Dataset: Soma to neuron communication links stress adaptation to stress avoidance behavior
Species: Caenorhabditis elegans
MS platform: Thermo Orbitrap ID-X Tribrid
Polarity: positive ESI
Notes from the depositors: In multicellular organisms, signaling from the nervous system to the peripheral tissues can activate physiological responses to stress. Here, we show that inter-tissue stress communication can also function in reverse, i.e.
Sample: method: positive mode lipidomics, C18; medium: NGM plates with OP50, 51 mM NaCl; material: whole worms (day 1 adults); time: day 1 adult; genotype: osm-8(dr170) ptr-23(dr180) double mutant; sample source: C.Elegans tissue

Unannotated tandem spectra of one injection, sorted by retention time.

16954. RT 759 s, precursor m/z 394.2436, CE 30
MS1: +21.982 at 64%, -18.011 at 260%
195.121 : 100
205.190 : 90
343.218 : 82
102.877 : 81
86.875 : 79

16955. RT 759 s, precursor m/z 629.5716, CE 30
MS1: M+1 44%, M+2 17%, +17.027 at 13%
120.845 : 100
508.245 : 94
550.849 : 91
204.057 : 75

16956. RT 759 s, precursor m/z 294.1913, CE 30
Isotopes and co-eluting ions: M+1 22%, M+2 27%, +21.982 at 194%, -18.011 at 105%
88.430 : 100
100.956 : 98
110.520 : 98
51.745 : 88
271.000 : 88
65.363 : 86
140.750 : 82
66.825 : 78

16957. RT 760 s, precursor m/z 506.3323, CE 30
88.112 : 100
97.064 : 85
190.228 : 62
433.859 : 57

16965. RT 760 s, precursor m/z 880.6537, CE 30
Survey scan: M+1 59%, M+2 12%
184.073 : 100
822.603 : 6

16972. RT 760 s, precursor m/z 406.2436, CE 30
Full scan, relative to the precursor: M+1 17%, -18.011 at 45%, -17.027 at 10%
286.057 : 100
349.297 : 97
382.213 : 87
99.933 : 81

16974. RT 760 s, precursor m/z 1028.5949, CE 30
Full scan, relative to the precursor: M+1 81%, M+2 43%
119.085 : 100
569.332 : 18
427.255 : 16
405.141 : 14
571.319 : 10
601.349 : 10
471.224 : 9
504.554 : 9
156.892 : 8
489.241 : 8

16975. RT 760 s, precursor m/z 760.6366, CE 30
184.073 : 100
86.096 : 3

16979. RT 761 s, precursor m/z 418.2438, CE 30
88.112 : 100
53.572 : 47
310.589 : 46
87.340 : 46

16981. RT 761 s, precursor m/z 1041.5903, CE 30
173.562 : 100
261.504 : 97
893.349 : 92
373.200 : 82

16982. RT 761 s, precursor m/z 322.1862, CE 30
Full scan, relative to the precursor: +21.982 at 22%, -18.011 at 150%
217.002 : 100
256.265 : 95
93.861 : 88
95.119 : 88

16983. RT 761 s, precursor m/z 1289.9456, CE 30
184.170 : 100
340.322 : 93
623.493 : 46
906.686 : 40
285.180 : 37
420.893 : 36
467.347 : 33
166.159 : 32

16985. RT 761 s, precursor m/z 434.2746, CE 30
88.112 : 100
217.969 : 53
299.345 : 48
107.085 : 48

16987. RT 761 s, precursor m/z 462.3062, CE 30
57.070 : 100
88.112 : 95
71.085 : 69
102.128 : 55
111.117 : 49

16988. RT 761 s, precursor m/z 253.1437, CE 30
117.135 : 100
174.790 : 93
167.142 : 92
161.850 : 90
124.895 : 87
109.027 : 87
86.946 : 83
154.848 : 80
51.982 : 80
75.024 : 79
193.192 : 79
82.993 : 79
136.087 : 79
241.232 : 76
195.857 : 76
52.070 : 75
96.082 : 75
155.165 : 73
62.035 : 72
81.108 : 70
94.072 : 69
185.199 : 69
56.060 : 68
143.930 : 66
243.169 : 66

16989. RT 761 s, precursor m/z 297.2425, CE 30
56.206 : 100
115.421 : 97
117.124 : 94
56.076 : 90
89.783 : 85
85.033 : 85
85.357 : 85
83.174 : 82

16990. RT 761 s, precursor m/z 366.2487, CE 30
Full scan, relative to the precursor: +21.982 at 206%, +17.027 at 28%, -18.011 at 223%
67.174 : 100
50.346 : 90
180.631 : 90
108.637 : 89
236.671 : 88
91.821 : 81

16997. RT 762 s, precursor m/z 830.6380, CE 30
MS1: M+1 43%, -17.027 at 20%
184.073 : 100
772.585 : 5
122.133 : 4
607.824 : 4
397.103 : 4

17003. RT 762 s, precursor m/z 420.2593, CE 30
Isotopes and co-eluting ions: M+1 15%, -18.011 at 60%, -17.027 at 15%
61.963 : 100
289.144 : 100
68.101 : 98
69.064 : 90

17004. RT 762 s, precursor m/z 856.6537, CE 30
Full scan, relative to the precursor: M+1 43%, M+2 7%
184.073 : 100
798.607 : 9
678.617 : 5
445.566 : 4
338.444 : 4
191.388 : 4
252.452 : 4
102.293 : 4

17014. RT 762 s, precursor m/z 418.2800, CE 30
348.964 : 100
248.060 : 91
102.127 : 84
88.112 : 82
76.976 : 79

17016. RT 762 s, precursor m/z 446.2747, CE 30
88.112 : 100
403.001 : 49
354.312 : 47
415.663 : 43
336.243 : 43

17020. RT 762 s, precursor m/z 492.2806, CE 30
102.127 : 100
69.924 : 42
88.112 : 42
91.096 : 37
213.097 : 37

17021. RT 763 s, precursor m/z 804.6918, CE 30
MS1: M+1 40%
184.073 : 100
772.756 : 30
178.171 : 29
244.228 : 28
332.799 : 28

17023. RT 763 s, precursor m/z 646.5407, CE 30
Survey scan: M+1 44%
591.395 : 100
406.168 : 63
519.119 : 61
212.117 : 58
244.746 : 57

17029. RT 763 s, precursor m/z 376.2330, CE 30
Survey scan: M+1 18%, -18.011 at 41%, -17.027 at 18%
97.065 : 100
88.112 : 73
115.074 : 60
282.317 : 59
73.886 : 57
264.713 : 54

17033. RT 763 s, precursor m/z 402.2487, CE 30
88.112 : 100
102.128 : 78
62.684 : 61
63.550 : 56
97.288 : 49

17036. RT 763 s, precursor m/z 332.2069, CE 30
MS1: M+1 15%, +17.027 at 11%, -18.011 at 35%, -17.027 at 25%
202.646 : 100
169.087 : 96
64.439 : 94
161.162 : 84
94.151 : 84
92.563 : 81
115.656 : 80
63.777 : 73
96.643 : 73

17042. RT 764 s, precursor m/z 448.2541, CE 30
88.112 : 100
53.454 : 29
243.224 : 28
268.644 : 26
98.061 : 26
158.616 : 24
104.596 : 24
62.639 : 24

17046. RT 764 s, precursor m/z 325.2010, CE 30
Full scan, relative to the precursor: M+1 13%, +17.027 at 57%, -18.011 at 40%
131.442 : 100
165.410 : 96
51.642 : 95
123.080 : 95
189.517 : 92
187.363 : 86
110.493 : 83
162.404 : 83

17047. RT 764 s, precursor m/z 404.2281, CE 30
88.112 : 100
302.068 : 53
96.132 : 49
261.038 : 48

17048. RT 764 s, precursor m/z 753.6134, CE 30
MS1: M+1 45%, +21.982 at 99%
184.073 : 100
613.520 : 5
120.122 : 4
612.516 : 4
86.983 : 4

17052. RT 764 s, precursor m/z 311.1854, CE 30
291.706 : 100
114.510 : 100
60.737 : 91
220.735 : 85
89.783 : 82

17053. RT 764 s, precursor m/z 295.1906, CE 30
66.236 : 100
57.000 : 94
111.788 : 93
123.080 : 91
80.435 : 81
100.678 : 78

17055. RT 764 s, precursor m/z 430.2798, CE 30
88.112 : 100
105.884 : 52
224.881 : 50
139.958 : 49
102.128 : 48
402.876 : 48
129.901 : 45

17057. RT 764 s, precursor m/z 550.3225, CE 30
59.060 : 100
242.152 : 93
236.255 : 90
362.240 : 86

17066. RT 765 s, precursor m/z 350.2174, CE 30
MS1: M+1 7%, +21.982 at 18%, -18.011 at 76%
89.717 : 100
312.691 : 94
90.061 : 93
72.152 : 87
198.480 : 83
75.763 : 79

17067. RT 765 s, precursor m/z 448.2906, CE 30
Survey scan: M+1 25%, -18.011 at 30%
88.112 : 100
139.076 : 33
404.218 : 32
181.895 : 29

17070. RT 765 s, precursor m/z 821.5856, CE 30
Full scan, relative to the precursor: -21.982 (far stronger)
184.073 : 100
86.096 : 4

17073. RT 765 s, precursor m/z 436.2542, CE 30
149.023 : 100
167.034 : 31
71.086 : 19
90.082 : 17
354.322 : 15

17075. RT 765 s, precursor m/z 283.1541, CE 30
52.241 : 100
54.433 : 98
76.058 : 91
51.733 : 88

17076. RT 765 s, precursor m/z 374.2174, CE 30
88.112 : 100
74.096 : 59
87.044 : 55
159.824 : 54

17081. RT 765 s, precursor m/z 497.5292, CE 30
137.131 : 100
458.055 : 90
348.774 : 82
59.061 : 81
467.844 : 77
110.046 : 69

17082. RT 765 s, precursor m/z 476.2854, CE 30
448.196 : 100
369.865 : 92
438.707 : 91
456.857 : 87

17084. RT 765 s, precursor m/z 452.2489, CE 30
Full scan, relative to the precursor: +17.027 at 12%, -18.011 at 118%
239.150 : 100
133.086 : 78
435.765 : 69
61.926 : 66

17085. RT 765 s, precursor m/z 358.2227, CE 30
88.112 : 100
55.915 : 82
119.132 : 79
89.936 : 76

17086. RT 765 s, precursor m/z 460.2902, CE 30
159.065 : 100
88.112 : 74
383.317 : 60
160.124 : 53
119.086 : 51
121.101 : 50
237.877 : 45

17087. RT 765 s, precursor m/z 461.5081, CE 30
88.112 : 100
59.060 : 98
154.954 : 70
146.005 : 68
201.053 : 62

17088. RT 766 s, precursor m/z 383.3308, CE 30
383.330 : 100
331.677 : 27
198.971 : 26
272.864 : 25
96.920 : 24

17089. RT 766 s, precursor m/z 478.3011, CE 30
88.112 : 100
59.060 : 23
135.715 : 22
220.893 : 21
89.507 : 20
217.330 : 19
64.718 : 19
244.527 : 18
291.497 : 17

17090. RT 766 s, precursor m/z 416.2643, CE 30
88.112 : 100
215.257 : 43
285.331 : 38
53.108 : 38
80.685 : 37
276.513 : 35
62.486 : 33
92.204 : 33
50.096 : 32
